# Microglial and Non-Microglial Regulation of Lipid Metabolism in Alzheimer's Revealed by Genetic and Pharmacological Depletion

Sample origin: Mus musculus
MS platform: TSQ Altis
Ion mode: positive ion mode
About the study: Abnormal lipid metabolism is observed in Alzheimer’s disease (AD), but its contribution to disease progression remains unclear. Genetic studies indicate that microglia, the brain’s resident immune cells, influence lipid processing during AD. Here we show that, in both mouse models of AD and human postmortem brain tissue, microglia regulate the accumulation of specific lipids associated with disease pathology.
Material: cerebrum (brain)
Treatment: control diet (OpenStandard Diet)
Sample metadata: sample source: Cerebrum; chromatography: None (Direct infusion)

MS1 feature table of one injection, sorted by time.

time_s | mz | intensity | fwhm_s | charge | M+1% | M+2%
766 | 966.0 | 2.1e5 | 15 | - | - | -
766 | 590.1 | 1.9e5 | 24 | - | - | -
766 | 563.0 | 1.9e5 | 9 | - | - | -
766 | 556.4 | 1.6e5 | 27 | - | - | -
767 | 912.2 | 2.7e5 | 17 | - | - | -
767 | 964.5 | 2.5e5 | 177 | - | - | -
767 | 540.1 | 1.4e5 | 23 | - | - | -
768 | 947.2 | 2.7e5 | 9 | - | - | -
768 | 971.4 | 2.4e5 | 15 | - | - | -
768 | 934.1 | 2.3e5 | 15 | - | - | -
768 | 607.8 | 2.3e5 | 10 | - | - | -
768 | 881.1 | 2.3e5 | 6 | - | - | -
768 | 936.9 | 2.3e5 | 13 | - | - | -
768 | 594.6 | 2.1e5 | 9 | - | - | -
768 | 629.1 | 2.0e5 | 10 | - | - | -
768 | 592.6 | 1.3e5 | 9 | - | - | -
769 | 566.6 | 2.8e5 | 27 | - | - | -
769 | 884.1 | 2.8e5 | 16 | - | - | -
769 | 888.9 | 2.5e5 | 6 | - | - | -
769 | 588.5 | 1.9e5 | 9 | - | - | -
770 | 927.9 | 2.3e5 | 25 | - | - | -
770 | 626.2 | 2.1e5 | 27 | - | - | -
771 | 883.4 | 2.8e5 | 15 | - | - | -
771 | 979.6 | 2.6e5 | 26 | - | - | -
771 | 955.8 | 2.3e5 | 21 | - | - | -
771 | 986.7 | 2.2e5 | 14 | - | - | -
772 | 558.0 | 1.4e5 | 5 | - | - | -
773 | 665.0 | 1.9e5 | 13 | - | - | -
774 | 950.0 | 2.5e5 | 10 | - | - | -
774 | 965.7 | 2.5e5 | 4 | - | - | -
775 | 906.0 | 2.7e5 | 9 | - | - | -
776 | 651.8 | 2.6e5 | 8 | - | - | -
